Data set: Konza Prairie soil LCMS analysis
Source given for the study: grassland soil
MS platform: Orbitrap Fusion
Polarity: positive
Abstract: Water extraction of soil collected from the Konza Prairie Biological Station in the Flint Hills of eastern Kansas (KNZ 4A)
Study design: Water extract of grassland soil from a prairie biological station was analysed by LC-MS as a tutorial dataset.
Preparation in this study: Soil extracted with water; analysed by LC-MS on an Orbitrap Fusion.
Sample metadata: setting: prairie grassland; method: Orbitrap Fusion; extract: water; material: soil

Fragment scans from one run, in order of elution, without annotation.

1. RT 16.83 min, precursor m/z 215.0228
94.9116 999
74.0721 730
139.1017 647
136.9867 645
107.0639 633
109.0522 592
115.8859 556
168.9824 501
114.8933 419
154.9930 401
81.0347 336
97.0305 326
86.9695 323
69.0526 313
82.9757 311
134.8651 299
128.1376 269
92.9973 263
141.0863 215
196.9876 198
198.1503 184
71.9154 177

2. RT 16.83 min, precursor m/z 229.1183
71.9568 999
83.9828 960
183.1611 224
118.0213 156
116.0685 96
138.1109 95
154.9852 83
85.9950 77
95.0780 77
150.9399 63
197.1194 62
97.0068 37
180.9376 35
66.9257 34
82.9994 32
81.0505 31
119.0101 29
212.2201 27
127.0820 27
123.1101 27
211.1443 26
145.1409 25

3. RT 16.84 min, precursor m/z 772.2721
144.8730 999
85.0176 574
126.9882 268
96.9013 105
545.5659 62
108.8761 50
98.8940 40
163.0456 38
241.0706 30
68.9787 27
210.9440 24
325.1796 23
377.2325 23
180.8601 20
82.8675 20
341.2060 20
130.0582 18

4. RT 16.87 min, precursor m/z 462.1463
358.9011 999
341.0141 471
148.9719 213
91.0020 147
72.9038 121
225.0531 117
166.8923 109
325.1045 90
144.9166 65
342.8791 57
140.9797 56
222.9459 51
358.2353 41
127.0122 35
362.9574 34
84.9369 34
428.8925 28
362.2689 22
359.8629 21
284.9101 19
311.0137 17
277.2714 15

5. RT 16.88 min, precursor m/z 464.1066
185.9248 999
144.0342 984
138.0091 868
360.8610 861
167.9836 423
204.0256 393
126.0751 383
359.0349 362
342.9720 275
167.1385 209
148.9520 133
59.9578 132
374.1750 110
340.9682 103
127.0641 90
223.2719 89
97.0704 76
360.0610 70
169.2204 67
393.1451 65
107.9626 61
344.2689 58

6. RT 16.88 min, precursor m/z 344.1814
231.0033 999
69.9091 610
229.1488 207
85.8907 125
185.1217 104
84.9945 97
128.9586 71
181.0875 63
182.9961 60
327.0114 52
210.9543 42
309.1804 39
231.7669 37
310.1257 35
267.0965 32
215.1309 32
237.0666 31
126.9589 30
71.9467 29
207.0637 26
74.9117 23
70.9034 22

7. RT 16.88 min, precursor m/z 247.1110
116.0535 999
103.9934 443
114.9268 361
70.0091 187
84.9343 174
125.9850 130
160.8836 123
126.9613 115
199.0812 108
157.0538 90
72.9128 86
84.0920 79
204.7992 75
181.9923 64
142.9140 59
158.8226 57
181.0708 56
102.8769 49
125.0338 47
171.1039 47
145.1169 45
71.9932 44

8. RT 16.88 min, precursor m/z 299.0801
156.0800 999
281.2267 305
258.2182 275
266.9717 203
137.9409 198
147.0090 176
98.1356 170
253.2909 162
214.1593 145
284.9818 139
116.1113 135
206.9133 131
151.0137 129
205.9892 128
154.9889 125
234.9014 125
265.0698 121
110.8631 120
126.9859 118
238.8266 116
121.0123 110
153.0617 103

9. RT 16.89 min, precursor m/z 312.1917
213.0778 999
69.9695 577
168.9803 163
115.9515 107
98.0100 81
71.9613 78
215.1669 32
209.1084 31
125.9992 31
110.9728 28
197.2141 26
207.9683 22
161.1130 20
165.0320 19
215.9836 19
148.9496 17
95.0289 17
259.2495 15
214.2103 15
176.9750 13
267.8412 12
153.1359 12

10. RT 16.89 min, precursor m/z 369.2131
270.0795 999
173.0614 872
69.9689 500
169.0884 410
126.9164 230
126.0068 210
197.0603 200
327.0445 173
155.0713 125
71.9139 109
195.2287 87
130.8521 76
111.0284 75
97.9906 73
129.0362 73
213.1325 73
215.1445 72
266.1781 64
276.9499 56
205.0822 43
158.9681 42
163.8409 40

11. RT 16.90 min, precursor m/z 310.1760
213.1339 999
69.8815 481
153.9563 210
116.0791 205
126.0203 164
98.1052 161
167.0454 70
141.8877 51
115.0837 51
195.1570 47
293.1118 41
233.1532 40
148.8859 37
201.9564 34
153.0977 28
88.0796 26
99.0924 26
82.9870 22
102.9101 20
156.9639 19
131.0930 19
139.1136 18

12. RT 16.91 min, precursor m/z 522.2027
144.9004 999
84.9338 675
126.8994 607
162.9637 532
90.9300 453
96.9658 346
60.9797 74
181.1459 62
108.9681 55
72.9623 45
99.0969 34
418.9197 32
400.9523 32
102.8734 31
87.1087 21
229.2353 18
68.8987 18
270.9895 15
179.9590 15
128.1305 15
423.2756 14
167.0381 13

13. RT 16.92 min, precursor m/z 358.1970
245.0861 999
181.0124 938
208.9869 509
86.0110 459
229.1364 300
131.9743 272
83.9395 105
183.1244 103
199.0497 70
227.1102 47
101.9542 46
210.9487 41
148.0284 39
196.0904 36
230.0968 34
147.0024 34
299.0586 27
215.1866 24
164.9305 19
115.9242 18
299.9237 18
174.9872 16

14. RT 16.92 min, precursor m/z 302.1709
215.1168 999
156.9920 743
159.0078 668
115.9837 619
199.0784 265
71.9143 215
185.1494 166
85.9483 132
258.0541 131
59.8940 100
143.0768 90
113.9646 78
168.9482 76
86.9845 57
169.9831 55
201.0635 55
225.1522 52
211.9829 46
185.9429 43
100.1211 42
130.0592 42
142.0861 41

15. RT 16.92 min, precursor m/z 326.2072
213.0268 999
70.0665 431
183.1126 184
115.9760 146
86.0126 143
97.9714 71
211.2237 48
125.9106 24
165.1491 19
229.0144 17
197.0232 16
222.1775 13
237.8794 10

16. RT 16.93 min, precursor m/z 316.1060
236.0516 999
173.1190 309
116.0612 237
69.9543 152
59.9331 117
203.0064 117
99.0801 67
81.0975 61
84.9097 53
129.0877 51
217.0943 51
86.0752 50
128.0669 48
95.0779 46
182.9768 44
298.7798 41
109.0519 41
253.1268 36
101.0230 31
201.0320 31
280.9264 28
88.0305 26

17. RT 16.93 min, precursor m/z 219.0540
146.0190 999
130.8735 583
203.1484 367
172.9968 315
56.9714 298
127.0937 290
122.9632 230
146.9938 197
110.9594 175
94.9537 172
155.9303 169
108.9066 168
163.0110 132
129.1210 126
149.0624 113
68.9210 113
138.0720 112
87.9895 111
201.2022 107
69.9755 103
98.9150 100
120.9225 97

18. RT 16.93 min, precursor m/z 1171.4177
126.9363 999
145.0642 732
84.9068 376
68.8981 282
223.1841 205
146.0188 164
162.9550 158
86.0070 108
259.0903 106
229.1361 98
289.0618 82
247.1453 69
272.0338 68
252.7418 64
289.9706 61
115.0239 50

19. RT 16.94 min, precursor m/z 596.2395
263.0979 999
181.9772 400
344.1266 135
272.0862 130
163.0296 88
381.0259 67
254.0941 56
90.9123 47
126.9592 44
84.9361 41
96.8870 34
353.0497 34
190.9620 33
211.9297 24
279.0952 23
354.2034 22
290.9960 20
92.9898 19
173.1577 18
440.3278 18
412.0603 17
370.7513 14

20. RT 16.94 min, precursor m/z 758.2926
162.9012 999
144.9127 861
90.9803 454
127.0098 419
85.0049 390
93.0717 227
97.0588 205
254.9884 91
103.0575 69
115.0068 67
75.0081 51
335.9754 48
207.0818 39
253.8693 31
98.8646 29
429.4973 29
116.9088 28
160.9712 26
341.0501 22
170.8897 20
394.9665 16
237.2069 15

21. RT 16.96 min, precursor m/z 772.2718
144.9229 999
84.9518 353
126.9726 271
162.8757 74
91.0044 62
96.8658 54
475.4399 50
99.0765 45
263.0501 44
293.0494 42
290.8640 41
80.9444 35
108.9631 28
197.1138 22

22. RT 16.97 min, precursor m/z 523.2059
145.0107 999
90.9403 430
126.9917 348
162.9648 332
84.9670 321
145.9439 288
415.0324 130
150.0086 125
400.1913 119
164.0854 116
97.0615 111
85.9359 104
401.8011 101
127.8768 100
419.8064 85
228.9489 68
344.8569 63
245.0608 59
506.3587 56
359.1621 54
339.0238 50
428.8583 46

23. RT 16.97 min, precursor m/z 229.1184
83.9115 999
71.9377 995
183.0421 325
118.0026 288
138.0644 174
197.0278 138
115.8921 137
154.9987 112
180.9662 111
86.0632 110
96.9224 103
109.0695 102
127.0785 98
94.9401 93
83.0184 85
123.1044 76
125.9930 67
106.9886 63
147.0274 56
212.1107 54
67.0422 53
151.0019 53

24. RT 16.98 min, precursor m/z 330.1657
94.9530 999
286.1231 428
227.0680 194
91.0774 41
132.9971 39
148.9510 31
224.9005 30
154.0706 23
223.0138 17
139.0439 15
111.0042 13
229.0540 12
84.9070 12

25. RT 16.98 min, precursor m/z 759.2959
162.9176 999
145.0020 720
126.9438 523
97.0148 476
90.9904 450
146.0005 340
85.0901 276
86.0011 149
92.9317 126
91.9510 124
163.9096 118
116.9552 70
293.3102 67
322.9978 65
387.0775 47
75.0150 45
325.1445 40
98.1144 39
161.0029 36
256.2004 34
255.0361 34
398.1832 31

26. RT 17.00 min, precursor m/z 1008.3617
126.9811 999
145.0112 976
84.9214 555
271.0760 89
165.0067 85
289.0215 78
162.8941 78
252.9392 72
68.9336 68
109.0154 43
325.1020 41
181.0200 41
240.9992 33
80.9299 31
136.9525 31
189.0902 29
99.0779 29
222.0702 24
196.9913 21
150.9968 21
210.9253 18
223.0294 15

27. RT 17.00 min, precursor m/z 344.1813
231.0758 999
69.8967 557
85.9992 140
327.1542 101
310.0534 80
183.0607 75
229.0751 64
84.9960 62
185.0489 59
230.2141 35
267.1617 34
222.0165 28
146.9983 27
154.9181 26
211.1860 24
144.9892 24
268.0976 24
240.0321 23
100.9696 22
181.0852 22
231.9136 21
308.9980 20

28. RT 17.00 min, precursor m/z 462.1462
358.9088 999
340.9695 351
149.0374 189
91.0009 117
225.0014 106
72.9523 91
324.8987 84
223.1524 72
166.9836 69
360.7043 38
342.8625 35
361.7124 32
372.9397 28
429.0922 25
144.9618 20
173.1339 19
366.7408 18
61.0352 16
162.8288 15
158.9491 13
140.8844 12
167.8089 11

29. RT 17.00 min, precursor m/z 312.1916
213.1375 999
69.9081 457
169.0366 216
116.0301 157
71.9513 99
125.9849 73
207.1435 67
197.1118 63
209.0580 54
268.2017 41
97.9674 33
192.9996 33
235.2192 31
295.1662 27
165.0962 27
95.0386 22
215.0644 21
223.2467 21
189.0988 21
120.9676 20
220.1629 19
122.9987 18

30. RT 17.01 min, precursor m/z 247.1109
115.0057 999
115.9699 867
96.9525 624
103.9559 419
125.9769 342
156.8420 258
84.9109 240
70.0567 210
126.9764 171
211.0833 154
83.9370 140
181.0447 138
72.9092 137
71.8866 119
198.9773 110
143.0816 79
182.0674 76
54.9743 75
98.0174 65
133.0300 58
68.9086 58
200.8987 56

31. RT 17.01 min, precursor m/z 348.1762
201.0681 999
187.0356 720
85.9887 543
215.1026 496
197.1117 382
129.0360 191
156.0123 173
173.0277 160
106.0292 136
140.9947 132
142.0075 110
183.0215 103
71.9933 96
170.1393 89
126.9966 85
184.0591 68
168.9698 64
83.9508 58
216.0816 58
135.9644 49
101.9556 47
143.9524 46

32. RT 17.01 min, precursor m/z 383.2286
70.0201 999
141.0142 943
312.0888 674
169.1035 600
215.0500 531
284.0201 325
187.1961 173
176.8734 122
270.1284 118
162.1531 114
168.0162 91
252.0222 91
213.0611 70
125.9640 69
182.9218 57
312.8077 51
235.1340 48
256.2697 48
195.0804 46
282.0950 42
172.9351 39
351.1846 36

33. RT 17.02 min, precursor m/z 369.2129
270.1428 999
69.8918 834
172.9577 820
168.9996 699
126.9624 538
197.1705 299
155.0992 288
98.0274 158
148.9444 142
326.9471 128
270.8130 123
213.0304 96
352.2428 72
268.8947 70
235.0520 64
195.0007 55
324.3568 54
254.1789 52
330.1651 51
215.1085 46
110.1378 43
244.9158 43

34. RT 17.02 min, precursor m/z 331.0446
94.9879 999
287.0818 744
96.1196 509
228.0875 270
227.0351 143
225.0110 76
132.9491 50
286.3107 33
226.0461 29
91.0742 27
154.1417 25
257.0349 23
148.9901 23
91.9393 20
287.7511 19
134.0419 19
110.8857 19
115.9978 18
114.9625 18
197.0474 17
313.1887 16
242.1627 15

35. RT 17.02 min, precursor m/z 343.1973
309.0208 999
229.0724 521
70.0251 497
267.0759 430
154.9626 414
266.1181 147
308.2144 108
195.0188 92
86.0448 84
183.0131 83
221.1062 74
239.0117 65
220.1900 57
178.0239 51
104.9788 48
184.0618 45
182.0955 42
195.9338 41
86.9168 39
280.2169 38
125.0479 36
115.9424 36

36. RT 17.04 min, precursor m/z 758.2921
144.8318 999
162.9010 873
84.8937 612
127.0313 364
96.9347 320
91.0568 213
92.9887 180
114.9870 57
255.0531 57
358.8102 26
70.9590 21
72.8783 20
243.8444 18
282.9953 17
325.0482 16
104.9337 16
271.0269 16
260.9189 16
185.0534 15
213.0147 15
307.1289 14
287.2567 14

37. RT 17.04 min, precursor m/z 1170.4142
144.9469 999
126.9670 875
84.9703 455
271.1552 109
99.0894 80
108.9052 78
199.0952 76
195.1537 67
115.0679 67
325.3960 59
288.9025 59
433.0408 52
252.8487 42
122.9841 41
100.9047 39
224.9210 35
180.9650 35
259.0744 34

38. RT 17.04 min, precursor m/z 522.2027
144.9666 999
84.8834 701
126.8974 681
162.9148 634
90.9093 561
96.9825 206
418.9365 138
109.0000 105
400.9818 85
181.0358 56
241.7333 54
241.0110 44
129.0596 44
180.0630 42
310.2379 38
103.0380 37
99.1164 29
388.0497 27
166.9530 26
117.0857 26
148.8637 23
111.0079 22

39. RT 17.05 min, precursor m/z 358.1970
245.0807 999
180.9310 739
69.9514 681
209.0659 382
85.8970 349
229.1295 307
132.0162 186
183.0182 100
340.0910 64
198.9766 53
227.0603 51
83.9375 36
235.0308 33
101.9839 30
94.9574 28
210.7997 26
122.9458 22
244.2946 22
98.0509 21
276.1576 20
147.9720 19
261.0055 19

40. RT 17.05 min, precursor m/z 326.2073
213.1465 999
69.9327 434
183.0827 181
116.0614 150
86.0534 129
211.2087 37
97.9961 37
177.8311 17
193.0923 15
84.1191 11
279.9087 11
175.9586 11
263.2113 11
175.0241 10

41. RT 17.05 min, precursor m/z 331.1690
94.9316 999
95.9161 634
287.1913 616
228.0829 253
227.0678 96
286.1489 66
133.0087 40
226.0568 27
224.9964 26
139.0337 20
85.0463 16
111.0505 13
133.9507 13
111.9929 13
114.9836 12
303.0559 11
99.0061 10

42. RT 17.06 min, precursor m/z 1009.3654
144.9572 999
127.0112 828
84.9391 491
145.8329 185
162.9591 184
127.9334 161
324.9449 109
228.9486 88
244.9610 80
288.9031 68
236.1756 62
144.0347 61
96.9202 59
85.9435 55
258.9834 49
191.9578 49
225.0962 48
348.0063 44
108.8427 42
133.1300 41
271.0172 41
272.0248 39

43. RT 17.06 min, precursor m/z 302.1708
215.0786 999
69.9961 977
158.9869 773
116.0384 712
156.9278 440
113.9908 197
184.9299 156
86.1052 106
198.7782 88
138.9974 86
168.9480 83
59.9242 82
201.1680 78
87.9198 74
285.0596 72
137.0571 71
255.8620 70
210.1156 59
113.0300 56
249.0051 55
140.9688 54
156.1752 48

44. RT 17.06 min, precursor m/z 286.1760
95.0952 999
227.0859 296
112.0464 122
208.9656 71
226.0644 59
135.1422 52
179.1769 50
149.0611 50
222.1801 43
241.0363 37
131.0291 36
69.9492 33
251.1170 32
173.0251 31
115.8999 29
244.0569 29
121.1452 29
96.0249 26
153.8026 26
87.0239 25
96.8961 25
108.0047 22

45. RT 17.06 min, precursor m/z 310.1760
213.0532 999
69.9262 391
125.9051 120
115.9866 95
97.8953 76
247.9968 65
274.8878 49
166.8100 36
138.0519 35
124.9043 34
156.9523 29
101.9246 29
148.9598 28
278.2514 28
155.9294 25
293.1781 25
233.0861 24
224.2729 23
198.0885 21
219.9854 18
265.1347 18
239.1677 18

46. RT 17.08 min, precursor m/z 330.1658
95.0279 999
286.1251 415
227.0179 212
132.9595 28
154.0371 18
114.9618 14
138.9862 14

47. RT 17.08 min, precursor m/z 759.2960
144.9693 999
90.9540 675
162.8169 561
84.9632 553
145.9171 347
96.9254 307
126.8577 238
423.3596 231
368.2999 205
255.0381 164
127.8744 140
282.1109 110
102.9587 109
117.1323 107
164.0250 94
299.9452 88
93.0394 71
94.0571 63

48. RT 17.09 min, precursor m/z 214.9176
138.9606 999
137.0746 781
119.1050 676
95.0255 589
98.9609 509
115.8885 469
141.0379 434
108.9792 341
105.1272 290
100.9644 280
74.0013 276
155.0203 257
138.0248 255
127.0310 250
80.9013 209
130.9666 203
124.9693 198
98.1044 197
171.0032 182
82.9196 163
179.0410 161
71.9544 158

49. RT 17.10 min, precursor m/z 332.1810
197.0105 999
94.9087 833
85.9710 617
215.1023 616
288.0911 434
229.0173 312
96.0517 285
129.0643 222
101.8818 143
84.0793 109
286.1860 103
226.9064 101
201.0195 97
89.9444 95
154.9977 89
210.9384 81
256.1053 76
148.9680 70
97.1209 67
170.0473 67
69.0615 53
173.1031 49

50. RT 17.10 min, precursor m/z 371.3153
129.0062 999
111.0329 774
100.9886 619
147.1033 524
213.1372 245
284.9317 228
268.2384 147
70.9654 131
96.0480 130
57.0208 121
70.0811 115
339.0292 94
175.9497 93
327.3748 93
72.8766 75
307.9529 73
174.8469 67
155.0482 65
191.0055 61
290.6882 60
139.9934 57
102.9497 56

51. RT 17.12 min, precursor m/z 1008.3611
127.0286 999
144.9236 903
84.8788 785
96.9219 259
222.9945 107
163.0044 90
108.9084 77
288.9396 70
68.9988 64
241.0602 58
253.2172 56
98.9884 54
229.0617 45
217.0677 44
114.9419 36
247.2802 34
210.9888 32
270.9760 31
325.0825 30
219.1038 24
192.9080 22
282.2679 22

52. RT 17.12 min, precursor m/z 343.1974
309.0795 999
229.0889 607
267.0334 528
69.9094 489
154.9910 350
266.1089 131
239.0898 118
220.1359 103
184.0726 97
182.9726 88
308.1316 76
195.0236 76
124.9727 73
196.0925 57
221.1263 53
178.0507 49
86.0087 48
86.9653 46
263.0973 43
167.0989 31
181.9982 29
309.9595 29

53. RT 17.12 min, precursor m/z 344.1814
231.0972 999
69.9748 585
310.0241 257
85.9732 95
230.1637 93
268.0496 76
267.0813 49
183.0723 43
229.0782 43
327.0070 36
211.0680 34
213.1949 33
309.1059 31
185.0170 30
71.0235 30
155.9179 28
237.0112 26
222.0221 24
84.9772 24
154.9548 22
239.8151 20
183.9893 20

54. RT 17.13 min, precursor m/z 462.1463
358.9033 999
340.9416 540
148.9357 224
91.0923 123
224.9536 114
324.9773 103
72.9525 96
223.0532 78
166.9418 62
177.2005 53
99.0328 51
342.9035 40
359.6584 37
85.0085 36
158.9650 34
429.0872 31
361.8090 29
362.8931 25
355.3296 24
86.9410 23
163.1037 22
144.9573 20

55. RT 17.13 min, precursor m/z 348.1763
201.0345 999
85.9314 412
187.1063 241
215.1567 171
141.0038 153
197.0596 145
173.1155 135
155.9744 121
183.0694 88
87.9499 54
129.0819 41
142.1107 40
106.0343 38
101.9661 37
120.0367 32
97.9409 28
184.0870 27
148.0370 26
83.9722 25
170.0687 25
87.0437 24
71.9522 23

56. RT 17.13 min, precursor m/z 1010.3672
145.0290 999
84.8896 813
126.9291 614
96.9956 318
198.9429 265
263.1441 244
127.9388 195
182.0114 133
326.1236 131
352.9365 130
163.0448 119
289.0891 94
128.8768 89
286.0938 83
180.8246 74
220.2124 50
211.1521 48
228.7769 45
217.0038 44
132.9627 44

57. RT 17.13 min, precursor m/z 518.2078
109.0012 999
233.1204 455
140.9514 311
126.9780 287
158.9824 258
98.9679 193
201.1414 164
96.9346 158
227.1098 122
144.9699 120
146.9493 117
263.0860 103
230.9405 102
184.8547 102
68.9582 95
195.0197 92
153.0126 90
215.1860 79
318.1487 73
114.9729 72
197.0558 65
213.0999 58

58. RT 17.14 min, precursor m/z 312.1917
213.0081 999
69.9456 508
168.9655 225
115.9873 212
71.9316 85
197.0845 61
60.0373 44
207.0517 42
213.8365 35
235.0659 34
208.9958 34
194.1850 32
95.0084 30
253.1749 30
153.9980 24
126.9974 20
222.0407 19
193.2294 19
192.0457 18
248.0885 18
111.0325 14
297.2248 13

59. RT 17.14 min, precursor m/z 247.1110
115.9809 999
104.0556 431
69.9003 271
55.9033 266
115.0135 219
97.0764 150
125.9506 102
186.9133 98
156.9818 97
176.8080 92
199.0541 84
171.0358 52
69.0130 51
165.0203 51
211.1083 50
114.0694 49
71.9693 49
127.0220 48
182.0492 48
84.0259 45
72.9941 44
205.1280 44

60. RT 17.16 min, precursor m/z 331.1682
95.0327 999
287.1138 610
96.0105 596
228.0019 210
226.9795 117
286.1724 62
133.0858 34
139.9014 20
134.0197 18
139.0561 18
225.0734 17
114.9863 15
154.0472 14
224.0835 12
226.1826 11
85.0208 11
68.0241 10

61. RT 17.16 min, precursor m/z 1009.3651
127.0611 999
144.9737 785
84.9466 650
146.0751 199
289.2080 146
163.0022 102
151.0082 96
252.8864 94
108.9219 78
241.0684 78
98.9283 68
271.2001 68
127.9806 53
97.0344 51
211.0779 50
246.9386 49
60.9652 35
193.0589 33
259.1609 32
272.1832 31
236.0090 29
164.1828 24

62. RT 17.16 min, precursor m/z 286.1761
94.9866 999
226.9975 283
154.0307 162
112.0349 155
72.0601 51
239.9886 49
69.9356 48
133.0254 48
251.2834 45
226.0733 44
140.0211 41
222.0015 39
85.0273 35
115.9829 31
188.1457 31
233.0452 29
80.9778 27
123.9762 26
268.1504 24
150.0546 24
114.8748 23
87.9816 23

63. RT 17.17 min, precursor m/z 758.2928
263.0159 999
144.9058 316
84.9214 277
96.9630 186
127.0208 172
162.9193 168
344.3852 120
354.9532 59
353.8910 52
262.0971 41
272.0994 40
290.1683 39
384.0485 39
173.0785 37
239.0611 35
189.7743 35
227.0139 33
215.0231 32
363.0614 32
320.3651 27
459.8730 27
263.9377 26
